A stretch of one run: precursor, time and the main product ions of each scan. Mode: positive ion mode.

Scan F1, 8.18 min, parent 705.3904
[705.3845:1.00 | 585.4349:0.22 | 365.1357:0.17 | 586.4338:0.14 | 265.0973:0.08 | 703.5149:0.08 | 239.0858:0.06 | 142.9397:0.06 | 601.4298:0.05 | 337.1110:0.05 | 606.4670:0.05 | 619.3166:0.04 | 366.1325:0.04 | 583.4826:0.04 | 633.9333:0.04 | 287.1398:0.04 | 320.2809:0.04 | 406.3018:0.04 | 207.1001:0.04 | 296.1869:0.04 | 299.2365:0.04 | 327.2100:0.04 | 583.5276:0.04 | 587.4356:0.04 | 131.0636:0.04 | 427.2972:0.04 | 451.7704:0.04 | 582.4928:0.04 | 585.2434:0.04 | 612.5272:0.04 | 621.4707:0.04 | 193.0441:0.03 | 236.2687:0.03 | 277.9186:0.03 | 497.3788:0.03 | 602.4425:0.03]

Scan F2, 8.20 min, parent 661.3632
[661.3555:1.00 | 541.4039:0.08 | 659.4752:0.08 | 581.4612:0.07 | 239.0816:0.05 | 133.0859:0.04 | 542.4119:0.04 | 582.4835:0.04 | 371.2166:0.03 | 650.9836:0.03 | 557.4117:0.03 | 237.0626:0.02 | 275.1808:0.02 | 467.3755:0.02 | 132.8793:0.02 | 195.0616:0.02 | 268.1422:0.02 | 411.3062:0.02 | 424.8018:0.02 | 658.8466:0.02 | 111.0415:0.02 | 231.1878:0.02 | 355.7838:0.02 | 407.2960:0.02 | 650.9426:0.02 | 658.4587:0.02 | 131.0080:0.02 | 175.1272:0.02 | 178.1155:0.02 | 325.2644:0.02 | 356.8008:0.02 | 382.2972:0.02 | 579.9164:0.02 | 656.9954:0.02 | 139.0736:0.02 | 211.2376:0.02]

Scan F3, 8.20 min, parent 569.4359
[569.4332:1.00 | 560.9158:0.44 | 561.4171:0.37 | 563.3956:0.16 | 528.3900:0.14 | 563.9023:0.12 | 234.1849:0.12 | 97.0641:0.11 | 117.0938:0.10 | 522.8784:0.10 | 255.1127:0.10 | 528.9002:0.10 | 562.4205:0.09 | 520.3909:0.09 | 566.8926:0.09 | 561.9275:0.09 | 157.1196:0.09 | 331.2491:0.09 | 564.3915:0.08 | 566.4636:0.08 | 291.2252:0.07 | 519.3453:0.07 | 206.1414:0.07 | 508.8644:0.07 | 529.8871:0.07 | 530.8578:0.07 | 552.9424:0.07 | 295.1850:0.06 | 215.1611:0.06 | 320.2395:0.06 | 331.2790:0.06 | 345.2613:0.06 | 348.7834:0.06 | 533.3389:0.06 | 566.5076:0.06]

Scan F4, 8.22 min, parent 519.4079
[519.4041:1.00 | 510.8895:0.75 | 511.3888:0.62 | 173.1525:0.28 | 115.1095:0.23 | 513.8716:0.21 | 177.0876:0.21 | 511.8897:0.20 | 513.3697:0.19 | 514.3642:0.18 | 233.1729:0.16 | 174.1549:0.12 | 231.1911:0.11 | 327.7583:0.11 | 299.2374:0.11 | 269.7176:0.10 | 289.2351:0.10 | 214.1463:0.10 | 298.7420:0.10 | 272.1954:0.09 | 117.0902:0.09 | 291.2160:0.09 | 481.3872:0.09 | 301.2214:0.08 | 356.7787:0.08 | 499.2323:0.08 | 385.8040:0.07 | 429.2832:0.07 | 330.2292:0.07 | 478.8243:0.07 | 241.1962:0.07 | 243.1705:0.06 | 271.1982:0.06 | 330.7330:0.06 | 261.2006:0.06 | 357.2907:0.06]

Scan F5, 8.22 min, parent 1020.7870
[1020.7752:1.00 | 231.1906:0.05 | 115.1126:0.04 | 1003.7755:0.04 | 173.1526:0.03 | 705.3881:0.03 | 1017.7551:0.03 | 99.0822:0.02 | 762.7267:0.02 | 582.4378:0.02 | 291.2055:0.02 | 405.3262:0.02 | 927.5814:0.02 | 102.0931:0.02 | 232.9524:0.02 | 629.4759:0.02 | 796.6838:0.02 | 116.1138:0.02 | 249.1903:0.02 | 251.0423:0.02 | 511.8516:0.02 | 1019.1716:0.02 | 463.3567:0.02 | 1004.7304:0.01 | 793.4731:0.01 | 347.2761:0.01 | 1006.7050:0.01 | 1018.5286:0.01]

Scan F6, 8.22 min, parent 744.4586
[647.4691:1.00 | 648.4728:0.45 | 173.1523:0.30 | 231.1956:0.18 | 115.1105:0.18 | 629.4564:0.18 | 233.1728:0.14 | 214.1526:0.13 | 269.7181:0.11 | 649.4760:0.11 | 327.7605:0.09 | 289.2359:0.08 | 243.1737:0.08 | 175.1313:0.08 | 272.1947:0.07 | 619.4156:0.07 | 298.7354:0.07 | 291.2168:0.06 | 405.3212:0.06 | 463.3600:0.06 | 117.0891:0.05 | 185.1320:0.05 | 424.3226:0.05 | 212.1770:0.05 | 241.1968:0.05 | 328.2537:0.04 | 347.2765:0.04 | 115.0772:0.04 | 301.2212:0.04 | 239.0871:0.04 | 464.3654:0.04 | 290.2416:0.04 | 742.5563:0.04 | 261.2087:0.03 | 174.1575:0.03 | 232.1936:0.03]

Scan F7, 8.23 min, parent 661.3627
[661.3550:1.00 | 541.4092:0.22 | 582.4904:0.22 | 659.4784:0.12 | 142.9360:0.11 | 542.4144:0.11 | 195.0562:0.10 | 651.9636:0.10 | 371.2217:0.09 | 361.2614:0.08 | 581.4619:0.08 | 591.2225:0.08 | 124.9857:0.08 | 337.1039:0.08 | 232.9402:0.07 | 465.2784:0.07 | 343.3075:0.07 | 459.2043:0.07 | 581.3970:0.07 | 210.1180:0.07 | 508.4477:0.07 | 155.1321:0.06 | 282.2841:0.06 | 215.1217:0.06 | 277.1800:0.06 | 301.0241:0.06 | 337.2623:0.06 | 369.2482:0.06 | 426.2990:0.06 | 438.0077:0.06 | 638.4866:0.06 | 115.0770:0.06 | 173.1544:0.06 | 265.0935:0.06 | 239.0820:0.05 | 289.1667:0.05]

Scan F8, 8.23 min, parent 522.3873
[511.3912:1.00 | 510.8914:0.92 | 519.4005:0.64 | 519.9044:0.63 | 522.3839:0.62 | 173.1534:0.57 | 513.3666:0.55 | 214.1547:0.39 | 513.8670:0.34 | 520.4060:0.31 | 269.7181:0.28 | 511.8914:0.28 | 241.1966:0.25 | 289.2365:0.24 | 117.0898:0.20 | 231.1937:0.20 | 514.3705:0.18 | 116.1132:0.18 | 115.1122:0.17 | 311.2901:0.16 | 233.1720:0.16 | 272.1982:0.15 | 270.2184:0.14 | 347.2799:0.14 | 475.8429:0.14 | 505.4007:0.14 | 330.7377:0.13 | 298.7335:0.13 | 327.7581:0.12 | 405.3173:0.12 | 243.1740:0.12 | 455.3379:0.12]

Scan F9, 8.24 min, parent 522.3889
[510.8889:1.00 | 511.3944:0.98 | 513.3694:0.71 | 522.3848:0.62 | 513.8715:0.57 | 173.1527:0.56 | 519.4042:0.54 | 511.8955:0.40 | 519.9049:0.38 | 214.1538:0.26 | 520.4059:0.25 | 269.7166:0.23 | 243.1772:0.23 | 117.0897:0.22 | 231.1934:0.21 | 301.2187:0.18 | 272.1970:0.18 | 115.1106:0.17 | 174.1553:0.15 | 311.2918:0.14 | 512.3907:0.12 | 175.1315:0.11 | 298.7402:0.11 | 514.3787:0.10 | 327.7605:0.09 | 330.2333:0.09 | 232.1958:0.09 | 270.2202:0.09 | 241.2036:0.09 | 289.2367:0.08 | 233.1750:0.08]

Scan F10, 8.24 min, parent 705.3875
[705.3826:1.00 | 585.4326:0.36 | 365.1336:0.15 | 626.4949:0.13 | 586.4408:0.10 | 239.0852:0.08 | 195.0642:0.06 | 142.9353:0.06 | 625.4899:0.06 | 265.1002:0.06 | 175.1331:0.05 | 604.4343:0.05 | 132.9827:0.04 | 309.1252:0.04 | 365.1837:0.04 | 581.3967:0.04 | 221.0971:0.03 | 255.2657:0.03 | 405.3018:0.03 | 685.0275:0.03 | 695.9515:0.03 | 117.0875:0.03 | 177.1143:0.03 | 311.3181:0.03 | 327.1278:0.03 | 531.8398:0.03 | 605.4511:0.03 | 143.0241:0.03 | 157.1247:0.03 | 258.1166:0.03 | 349.2448:0.03 | 218.1595:0.03 | 563.4985:0.03 | 701.4591:0.03 | 537.3765:0.03 | 243.1207:0.03]

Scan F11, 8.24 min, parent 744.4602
[647.4680:1.00 | 648.4731:0.45 | 173.1530:0.38 | 231.1933:0.21 | 233.1717:0.19 | 629.4608:0.17 | 347.2728:0.16 | 117.0897:0.15 | 269.7171:0.14 | 115.1107:0.13 | 175.1317:0.12 | 185.1323:0.11 | 214.1553:0.11 | 243.1757:0.10 | 289.2338:0.10 | 298.7377:0.10 | 270.2251:0.09 | 203.1641:0.08 | 291.2205:0.08 | 241.1983:0.06 | 405.3192:0.06 | 649.4717:0.06 | 272.1958:0.06 | 663.4439:0.06 | 438.3389:0.06 | 261.2036:0.05 | 299.2476:0.05 | 159.1390:0.05 | 290.7290:0.05 | 99.0804:0.05 | 465.3495:0.05 | 327.7649:0.05 | 735.5264:0.05 | 480.3885:0.05 | 463.3560:0.04 | 742.5583:0.04]

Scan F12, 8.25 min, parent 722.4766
[642.5142:1.00 | 643.5202:0.32 | 647.4745:0.19 | 626.5192:0.13 | 173.1546:0.08 | 284.2757:0.07 | 625.4894:0.07 | 644.5225:0.07 | 107.9586:0.06 | 267.1508:0.06 | 719.5246:0.06 | 385.2582:0.05 | 420.9025:0.05 | 433.0337:0.05 | 581.4556:0.05 | 203.0632:0.05 | 343.3106:0.05 | 366.1371:0.05 | 529.2524:0.05 | 598.4923:0.05 | 689.5204:0.05 | 719.3249:0.05 | 720.9172:0.05 | 105.0330:0.05 | 118.9634:0.05 | 177.0905:0.05 | 177.1143:0.05 | 305.9045:0.05 | 309.1540:0.05 | 311.2971:0.05 | 517.2553:0.05 | 524.3498:0.05 | 578.3436:0.05 | 620.9365:0.05 | 661.3306:0.05 | 227.1997:0.04]

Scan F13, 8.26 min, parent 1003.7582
[173.1528:1.00 | 231.1941:0.90 | 115.1100:0.63 | 289.2353:0.41 | 911.6242:0.40 | 347.2776:0.39 | 117.0915:0.36 | 907.6791:0.23 | 232.1974:0.17 | 906.6714:0.17 | 175.1322:0.16 | 291.2126:0.16 | 1003.7580:0.15 | 159.1359:0.15 | 405.3269:0.15 | 463.3638:0.15 | 174.1555:0.14 | 912.6302:0.14 | 349.2557:0.13 | 292.2222:0.12 | 249.2092:0.12 | 290.2368:0.11 | 513.3552:0.11 | 87.0475:0.10 | 217.1768:0.10 | 233.1738:0.10 | 101.0971:0.10 | 484.3525:0.10 | 703.9351:0.10 | 348.2868:0.08 | 121.1023:0.08 | 255.0558:0.08 | 357.2933:0.08 | 427.7453:0.08 | 657.4853:0.08 | 948.7239:0.08]

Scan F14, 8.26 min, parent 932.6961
[932.6880:1.00 | 839.5428:0.20 | 793.4391:0.20 | 115.1069:0.12 | 107.9626:0.11 | 795.4629:0.11 | 888.3198:0.11 | 840.5469:0.11 | 173.1491:0.10 | 348.7689:0.10 | 665.2109:0.10 | 248.8359:0.10 | 892.6246:0.10 | 228.1706:0.10 | 205.0054:0.09 | 757.5197:0.09 | 891.6207:0.09 | 927.5024:0.09 | 145.1718:0.08 | 485.2542:0.08 | 207.0143:0.08 | 362.8239:0.08 | 841.5498:0.07 | 749.4203:0.07 | 881.4790:0.07 | 794.4341:0.05]

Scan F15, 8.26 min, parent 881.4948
[881.4855:1.00 | 761.5359:0.34 | 781.5519:0.30 | 780.5474:0.25 | 793.4388:0.21 | 673.4896:0.16 | 794.4293:0.12 | 674.4851:0.11 | 763.5505:0.10 | 801.5715:0.10 | 762.5408:0.09 | 749.4000:0.07 | 799.0203:0.07 | 879.4182:0.07 | 489.3622:0.07 | 729.7565:0.07 | 818.4698:0.07 | 142.9359:0.06 | 354.1286:0.06 | 393.0388:0.06 | 499.3302:0.06 | 531.6556:0.06 | 272.2110:0.06 | 283.2605:0.06 | 320.1884:0.06 | 717.5094:0.06 | 743.3700:0.06 | 780.6821:0.06 | 790.7803:0.06 | 758.5962:0.06 | 802.6159:0.06 | 764.5220:0.05 | 782.5438:0.05 | 879.6108:0.05 | 753.5140:0.04 | 779.5311:0.04]

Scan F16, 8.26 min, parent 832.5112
[735.5195:1.00 | 736.5240:0.35 | 717.5037:0.15 | 749.4046:0.12 | 737.5269:0.10 | 629.4597:0.09 | 731.5679:0.09 | 718.5095:0.05 | 214.1489:0.05 | 255.0621:0.05 | 270.2399:0.05 | 815.4672:0.05 | 732.5707:0.05 | 517.3721:0.05 | 691.4964:0.05 | 829.8909:0.05 | 239.0962:0.04 | 310.1891:0.04 | 206.1370:0.04 | 278.0911:0.04 | 827.9905:0.04 | 173.1506:0.04 | 199.0962:0.04 | 203.1451:0.04 | 231.1988:0.04 | 252.8980:0.04 | 311.2861:0.04 | 365.1263:0.04 | 420.2251:0.04 | 608.9160:0.04 | 743.0502:0.04 | 756.9999:0.04 | 757.0656:0.04 | 673.4758:0.03 | 738.5215:0.03 | 757.5679:0.03]

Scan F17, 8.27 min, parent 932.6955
[932.6891:1.00 | 891.6467:0.15 | 173.1478:0.12 | 115.1112:0.12 | 673.4869:0.12 | 892.6352:0.12 | 793.4465:0.11 | 231.1897:0.10 | 174.1499:0.09 | 930.4290:0.09 | 830.7730:0.08 | 833.6021:0.08 | 234.0796:0.08 | 446.8103:0.08 | 628.3342:0.08 | 297.0737:0.08 | 928.6591:0.08 | 365.1400:0.07 | 928.5803:0.07 | 305.1534:0.07 | 423.3118:0.07 | 491.3300:0.07 | 930.6652:0.07 | 794.4206:0.07 | 839.5508:0.06]

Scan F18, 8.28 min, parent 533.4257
[533.4208:1.00 | 530.8515:0.63 | 173.1520:0.47 | 524.9095:0.47 | 521.8537:0.43 | 530.3628:0.28 | 525.4088:0.27 | 115.1098:0.26 | 117.0871:0.26 | 531.3422:0.26 | 247.0524:0.24 | 530.6841:0.24 | 525.9070:0.23 | 365.1223:0.20 | 521.3570:0.19 | 280.1803:0.18 | 487.4333:0.18 | 309.2129:0.18 | 513.3866:0.18 | 192.0179:0.17 | 209.0336:0.17 | 502.8861:0.17 | 511.8921:0.17 | 522.8767:0.17 | 530.4213:0.17 | 235.0631:0.16 | 337.1126:0.16 | 521.3002:0.16 | 107.0864:0.15 | 205.1192:0.15 | 367.9276:0.15]

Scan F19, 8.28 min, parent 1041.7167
[1041.7065:1.00 | 487.7976:0.07 | 309.1080:0.05 | 459.7626:0.05 | 926.5256:0.05 | 517.3177:0.04 | 948.9442:0.04 | 1026.7351:0.04 | 950.7065:0.03]

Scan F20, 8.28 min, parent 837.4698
[837.4578:1.00 | 718.5232:0.18 | 749.3902:0.15 | 717.5089:0.15 | 736.5239:0.14 | 737.5334:0.12 | 758.5949:0.10 | 525.7583:0.10 | 133.9863:0.09 | 407.2201:0.08 | 735.6600:0.08 | 190.0833:0.08 | 151.0291:0.08 | 232.2005:0.08 | 524.3585:0.08 | 291.2089:0.07 | 357.2820:0.07 | 471.2672:0.07 | 481.2551:0.07 | 559.9353:0.07 | 738.5329:0.07 | 226.9589:0.07 | 332.1012:0.07 | 344.3238:0.07 | 385.7885:0.07 | 482.8090:0.07 | 507.8203:0.07 | 835.3623:0.07 | 117.0919:0.07 | 173.1536:0.07 | 227.2004:0.07 | 301.1725:0.07 | 449.3228:0.07 | 830.6641:0.07 | 833.5900:0.07 | 308.2461:0.06]

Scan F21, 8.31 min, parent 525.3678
[522.3837:1.00 | 522.8845:0.74 | 521.8824:0.63 | 525.3632:0.56 | 513.8695:0.40 | 173.1532:0.29 | 513.3681:0.27 | 514.3741:0.26 | 243.1758:0.20 | 523.3845:0.17 | 272.1955:0.15 | 214.1543:0.11 | 231.1935:0.11 | 115.1110:0.10 | 301.2161:0.10 | 272.6989:0.08 | 514.8736:0.08 | 301.7169:0.06 | 174.1562:0.05 | 185.1335:0.05 | 233.1751:0.05 | 215.1537:0.05 | 387.2714:0.04 | 330.7396:0.04 | 273.1966:0.04 | 232.1987:0.04 | 505.3324:0.04 | 330.2376:0.03 | 289.2361:0.03 | 313.1981:0.03]

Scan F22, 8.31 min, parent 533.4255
[521.3510:1.00 | 521.8519:0.88 | 522.3589:0.86 | 530.8493:0.78 | 530.3685:0.75 | 173.1527:0.72 | 525.4083:0.70 | 529.8848:0.68 | 530.3303:0.67 | 524.9105:0.62 | 231.1924:0.51 | 280.1847:0.44 | 531.3829:0.43 | 104.1098:0.41 | 531.3397:0.40 | 525.9038:0.35 | 117.0875:0.33 | 243.1482:0.32 | 289.2201:0.32 | 374.0162:0.31 | 161.0236:0.30 | 233.1740:0.30 | 234.1830:0.30 | 333.2253:0.30 | 368.7518:0.30 | 531.2981:0.30 | 107.9647:0.28 | 115.1067:0.28 | 495.4902:0.28]

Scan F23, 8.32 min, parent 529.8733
[529.8688:1.00 | 521.3585:0.93 | 521.8553:0.39 | 524.9096:0.28 | 173.1548:0.24 | 309.6956:0.21 | 251.1610:0.19 | 280.1814:0.16 | 115.1105:0.15 | 522.3508:0.15 | 526.8641:0.15 | 231.1967:0.14 | 309.2004:0.14 | 527.9031:0.12 | 310.8582:0.11 | 133.0834:0.10 | 174.1499:0.10 | 251.0644:0.10 | 263.0554:0.10 | 367.2339:0.10 | 522.8563:0.10 | 357.2782:0.10 | 423.1893:0.10 | 117.0906:0.10 | 185.1191:0.10 | 249.0617:0.10 | 415.2432:0.10 | 116.9293:0.09 | 160.9732:0.09 | 444.8641:0.09 | 456.2906:0.09 | 526.3694:0.09]

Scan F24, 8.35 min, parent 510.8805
[173.1528:1.00 | 115.1110:0.69 | 269.7168:0.42 | 214.1534:0.32 | 231.1942:0.32 | 298.7386:0.31 | 117.0902:0.26 | 289.2365:0.26 | 175.1319:0.22 | 233.1735:0.22 | 243.1748:0.21 | 270.2196:0.19 | 272.1959:0.15 | 185.1313:0.13 | 327.7634:0.12 | 174.1563:0.12 | 301.2156:0.12 | 347.2783:0.12 | 251.1836:0.11 | 299.2398:0.11 | 307.2477:0.11 | 241.1971:0.10 | 405.3159:0.09 | 291.2169:0.08 | 328.2616:0.07 | 330.2404:0.07 | 193.1428:0.07 | 502.3714:0.06 | 356.7819:0.06 | 234.1795:0.06 | 406.3210:0.06 | 270.7156:0.06 | 232.1956:0.06 | 309.2255:0.05]

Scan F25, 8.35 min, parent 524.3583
[521.8824:1.00 | 522.3835:0.79 | 524.3603:0.77 | 513.3683:0.45 | 513.8690:0.24 | 173.1530:0.23 | 514.3709:0.16 | 214.1536:0.16 | 243.1746:0.14 | 272.1966:0.13 | 301.2163:0.11 | 115.1112:0.10 | 272.6959:0.08 | 231.1923:0.07 | 301.7201:0.06 | 185.1320:0.05 | 514.8729:0.05 | 485.3459:0.03 | 330.2437:0.03 | 330.7397:0.03 | 174.1564:0.03 | 117.0915:0.03 | 175.1339:0.03 | 289.2344:0.03 | 233.1740:0.03 | 359.2553:0.02 | 118.0932:0.02]

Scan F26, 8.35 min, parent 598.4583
[598.4529:1.00 | 590.4427:0.31 | 589.9392:0.28 | 592.4183:0.19 | 596.4169:0.18 | 596.4969:0.18 | 595.9097:0.14 | 330.2419:0.11 | 524.3724:0.10 | 115.0775:0.10 | 173.1510:0.10 | 273.1700:0.10 | 525.3715:0.10 | 525.8729:0.10 | 593.4250:0.10 | 268.2013:0.09 | 302.2088:0.09 | 590.9348:0.09 | 97.0662:0.09 | 511.1013:0.09 | 559.4327:0.09 | 561.3954:0.09 | 563.8948:0.09 | 101.0932:0.08 | 270.2009:0.08 | 596.9172:0.08 | 233.1721:0.08 | 261.7064:0.08 | 269.8677:0.08 | 369.7914:0.08 | 391.9009:0.08 | 415.2720:0.08 | 157.1217:0.08 | 291.1584:0.08 | 291.2229:0.08 | 398.3744:0.08]

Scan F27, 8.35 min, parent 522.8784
[513.3691:1.00 | 511.3947:0.68 | 513.8704:0.62 | 173.1528:0.62 | 522.8856:0.56 | 243.1748:0.44 | 115.1107:0.41 | 519.9041:0.38 | 511.8946:0.34 | 214.1540:0.32 | 510.8923:0.29 | 272.1963:0.24 | 520.4062:0.23 | 519.4059:0.23 | 301.2173:0.22 | 231.1943:0.21 | 117.0911:0.19 | 514.3716:0.16 | 175.1315:0.15 | 330.2372:0.14 | 269.7202:0.13 | 174.1556:0.13 | 233.1720:0.13 | 514.8740:0.12 | 289.2356:0.10 | 521.3774:0.09 | 298.7406:0.09 | 232.1945:0.09 | 299.2366:0.09 | 520.8817:0.08 | 405.3244:0.08]

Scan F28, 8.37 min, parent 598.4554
[598.4507:1.00 | 589.9395:0.38 | 590.4385:0.34 | 595.9242:0.21 | 157.1223:0.20 | 215.1592:0.17 | 596.4286:0.17 | 592.4202:0.15 | 116.0796:0.09 | 117.0895:0.09 | 591.4432:0.09 | 592.9277:0.09 | 590.9449:0.09 | 158.1211:0.08 | 175.1295:0.08 | 371.2380:0.08 | 593.5073:0.08 | 596.9146:0.08 | 262.2051:0.07 | 337.1021:0.07 | 587.4297:0.07 | 593.4327:0.07 | 235.1579:0.06 | 322.2181:0.06 | 357.7798:0.06 | 199.0964:0.06 | 233.1649:0.06 | 319.7493:0.06 | 254.1778:0.06 | 590.2955:0.06 | 595.6791:0.06 | 133.0898:0.05 | 596.5015:0.05]

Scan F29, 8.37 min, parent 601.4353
[601.4366:1.00 | 598.9535:0.67 | 598.4517:0.52 | 599.4549:0.37 | 215.1617:0.15 | 590.9423:0.14 | 589.9414:0.13 | 157.1210:0.12 | 365.1386:0.12 | 235.1579:0.11 | 591.4282:0.11 | 592.4202:0.11 | 592.9174:0.10 | 175.1275:0.09 | 293.7151:0.09 | 357.7619:0.09 | 436.8481:0.08 | 597.9911:0.08 | 598.5137:0.08 | 233.2016:0.08 | 590.4467:0.08 | 234.1802:0.08 | 290.7379:0.08 | 291.2107:0.08 | 293.2035:0.08 | 352.2569:0.08 | 242.1884:0.07 | 297.1700:0.07 | 377.2379:0.07 | 593.4154:0.07 | 599.8303:0.07 | 261.7088:0.07 | 282.2043:0.07 | 396.9179:0.07 | 599.7524:0.07]

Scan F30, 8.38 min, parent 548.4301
[548.4241:1.00 | 539.9080:0.68 | 540.4109:0.47 | 542.3859:0.39 | 542.8864:0.23 | 115.1088:0.22 | 241.1992:0.20 | 231.1982:0.19 | 173.1520:0.18 | 543.8967:0.17 | 175.1329:0.16 | 118.0932:0.15 | 540.9230:0.14 | 203.1678:0.14 | 424.3423:0.13 | 297.2144:0.12 | 298.7365:0.12 | 277.7133:0.12 | 299.7459:0.12 | 93.0653:0.11 | 270.2155:0.11 | 539.7409:0.11 | 115.0771:0.11 | 301.2210:0.11 | 537.8995:0.11 | 117.0897:0.10 | 270.7108:0.10 | 307.7360:0.10 | 368.7559:0.10 | 543.3821:0.10 | 546.9287:0.10 | 269.7141:0.10 | 289.2488:0.10]

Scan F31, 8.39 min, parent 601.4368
[601.4354:1.00 | 598.9548:0.84 | 599.4580:0.77 | 598.4534:0.66 | 590.4436:0.32 | 593.4196:0.26 | 273.2059:0.24 | 592.9233:0.24 | 592.4231:0.22 | 157.1217:0.20 | 589.9394:0.20 | 175.1317:0.17 | 233.1784:0.17 | 107.9620:0.17 | 348.7657:0.17 | 290.7165:0.16 | 224.1702:0.15 | 322.7194:0.15 | 482.3659:0.15 | 328.7501:0.14 | 591.4309:0.14 | 380.2558:0.14 | 129.0503:0.13 | 227.1988:0.13 | 264.1757:0.13 | 315.2097:0.13 | 320.2348:0.13 | 455.7899:0.13 | 556.9523:0.13 | 598.5501:0.13 | 115.1113:0.13 | 215.1636:0.13 | 309.9827:0.13 | 595.9410:0.13]

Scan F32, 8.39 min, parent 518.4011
[510.8913:1.00 | 511.3916:0.51 | 518.3951:0.39 | 173.1523:0.36 | 513.3655:0.35 | 214.1557:0.23 | 511.8911:0.15 | 269.7216:0.14 | 117.0897:0.13 | 270.7239:0.12 | 115.1126:0.11 | 514.3693:0.11 | 175.1275:0.09 | 463.3536:0.09 | 272.7001:0.09 | 177.0902:0.09 | 231.1891:0.09 | 141.1116:0.08 | 326.2470:0.08 | 328.2569:0.08 | 328.7440:0.08 | 503.3486:0.08 | 233.1875:0.08 | 244.1912:0.08 | 356.7865:0.08 | 473.8304:0.08 | 498.8641:0.08 | 105.0308:0.07]

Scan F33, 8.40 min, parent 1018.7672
[1018.7649:1.00 | 173.1551:0.39 | 1003.7449:0.38 | 117.0895:0.29 | 231.1971:0.26 | 289.2460:0.21 | 641.3038:0.20 | 352.7943:0.18 | 872.7277:0.17 | 1004.7827:0.17 | 1016.2454:0.17 | 683.4563:0.17 | 101.0912:0.16 | 191.1704:0.16 | 785.5340:0.16 | 226.1511:0.15 | 233.1738:0.15 | 307.2554:0.15 | 389.0799:0.15 | 141.1116:0.14 | 267.1538:0.14 | 273.2092:0.14 | 274.1696:0.14 | 356.1107:0.14 | 412.3558:0.14 | 497.6747:0.14 | 947.7325:0.14 | 1015.2730:0.14 | 1015.7250:0.14 | 463.3663:0.13 | 1016.7382:0.13]

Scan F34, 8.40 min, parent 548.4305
[548.4250:1.00 | 539.9123:0.93 | 540.4116:0.46 | 540.9131:0.33 | 542.3818:0.26 | 173.1514:0.23 | 269.7168:0.19 | 231.1895:0.17 | 298.7394:0.12 | 174.1537:0.10 | 241.1966:0.09 | 272.1969:0.09 | 543.3972:0.09 | 542.8942:0.08 | 456.3275:0.08 | 214.1579:0.08 | 252.1965:0.08 | 330.2487:0.08 | 233.1760:0.08 | 115.1098:0.08 | 243.1719:0.08 | 292.2208:0.07 | 270.2921:0.07 | 175.1332:0.07 | 117.0897:0.06 | 203.1676:0.06 | 405.3163:0.06 | 504.3511:0.05 | 289.2313:0.05 | 300.2908:0.05 | 234.1785:0.05 | 301.2138:0.05 | 465.3736:0.05 | 513.3685:0.05]

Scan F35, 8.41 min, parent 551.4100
[551.4052:1.00 | 540.4096:0.82 | 548.9254:0.73 | 548.4236:0.72 | 540.9108:0.57 | 173.1529:0.56 | 549.4305:0.54 | 542.3894:0.47 | 539.9122:0.46 | 542.8906:0.39 | 298.7400:0.33 | 541.4124:0.33 | 231.1922:0.25 | 115.1124:0.18 | 233.1734:0.17 | 330.7323:0.17 | 272.1948:0.15 | 241.1951:0.15 | 243.1761:0.15 | 269.7212:0.14 | 429.2790:0.13 | 543.3961:0.13 | 521.4017:0.12 | 175.1312:0.12 | 301.2200:0.12 | 117.0855:0.11 | 244.1723:0.11 | 549.3624:0.11 | 330.2198:0.11 | 531.9027:0.10]

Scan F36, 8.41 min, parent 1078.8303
[1078.8192:1.00 | 173.1544:0.15 | 655.3915:0.08 | 291.2123:0.07 | 1040.8665:0.07 | 231.1919:0.07 | 685.4427:0.07 | 947.1749:0.06 | 974.0471:0.06 | 350.1625:0.06 | 501.9948:0.06 | 604.3764:0.06 | 303.0765:0.06 | 311.2860:0.06 | 1056.9122:0.06 | 182.0965:0.06 | 243.9487:0.06 | 1076.7583:0.05 | 117.0895:0.05 | 1075.7703:0.05]

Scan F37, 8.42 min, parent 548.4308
[548.4257:1.00 | 539.9120:0.66 | 540.4139:0.47 | 173.1524:0.27 | 542.3907:0.21 | 540.9175:0.21 | 269.7177:0.21 | 115.1106:0.15 | 231.1937:0.15 | 542.8880:0.14 | 233.1716:0.14 | 298.7386:0.13 | 117.0897:0.11 | 175.1291:0.08 | 356.7783:0.07 | 327.7627:0.06 | 214.1530:0.06 | 543.3932:0.06 | 243.1750:0.05 | 289.2369:0.05 | 541.4171:0.04 | 272.1934:0.04 | 174.1524:0.04 | 328.2649:0.04 | 241.2004:0.03 | 272.6967:0.03 | 487.3304:0.03 | 251.1827:0.03 | 270.2185:0.03 | 250.1980:0.03 | 330.2355:0.03 | 541.9138:0.03 | 299.2374:0.03]

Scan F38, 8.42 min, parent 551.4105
[548.9265:1.00 | 551.4043:0.86 | 548.4265:0.82 | 540.4121:0.78 | 539.9100:0.55 | 542.3874:0.50 | 549.4224:0.38 | 173.1519:0.31 | 540.9141:0.28 | 115.1108:0.25 | 269.7161:0.23 | 542.8940:0.23 | 231.1941:0.22 | 117.0894:0.15 | 298.7384:0.15 | 405.3196:0.14 | 543.3897:0.14 | 214.1513:0.13 | 233.1723:0.13 | 243.1760:0.12 | 541.4250:0.10 | 270.2204:0.09 | 272.1980:0.08 | 116.1141:0.08 | 543.8917:0.08 | 289.2332:0.07 | 357.2855:0.07 | 487.3168:0.07 | 174.1545:0.06 | 159.1356:0.06 | 327.7611:0.06]

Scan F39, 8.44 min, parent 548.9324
[539.9120:1.00 | 548.9261:0.88 | 540.4141:0.80 | 173.1528:0.38 | 542.3910:0.30 | 540.9154:0.23 | 269.7188:0.20 | 542.8910:0.19 | 115.1113:0.17 | 231.1942:0.15 | 298.7393:0.15 | 272.1970:0.11 | 327.7575:0.10 | 233.1722:0.08 | 543.3928:0.08 | 117.0890:0.08 | 175.1335:0.08 | 541.4138:0.07 | 214.1548:0.07 | 243.1739:0.07 | 301.2156:0.06 | 270.2183:0.06 | 299.2399:0.06 | 289.2359:0.06 | 405.3213:0.05 | 174.1578:0.05 | 330.2397:0.04 | 356.7805:0.04 | 272.6956:0.04]

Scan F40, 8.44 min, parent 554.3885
[551.4042:1.00 | 550.9035:0.71 | 551.9062:0.63 | 542.8904:0.49 | 554.3824:0.45 | 552.4055:0.31 | 543.3932:0.25 | 542.3884:0.20 | 243.1752:0.15 | 173.1522:0.13 | 231.1944:0.11 | 272.6969:0.09 | 214.1542:0.08 | 115.1105:0.08 | 185.1306:0.07 | 272.1974:0.06 | 543.8876:0.06 | 174.1567:0.05 | 233.1745:0.05 | 301.7256:0.05 | 331.2068:0.05 | 359.2658:0.05 | 301.2148:0.04 | 331.2338:0.04 | 552.8369:0.04 | 115.0706:0.04 | 101.0924:0.04 | 117.0908:0.04 | 193.1457:0.04 | 175.1314:0.03 | 387.2607:0.03 | 233.2030:0.03]

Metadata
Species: Homo sapiens
Acquired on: maXis
Sample: material: skin swab
Project: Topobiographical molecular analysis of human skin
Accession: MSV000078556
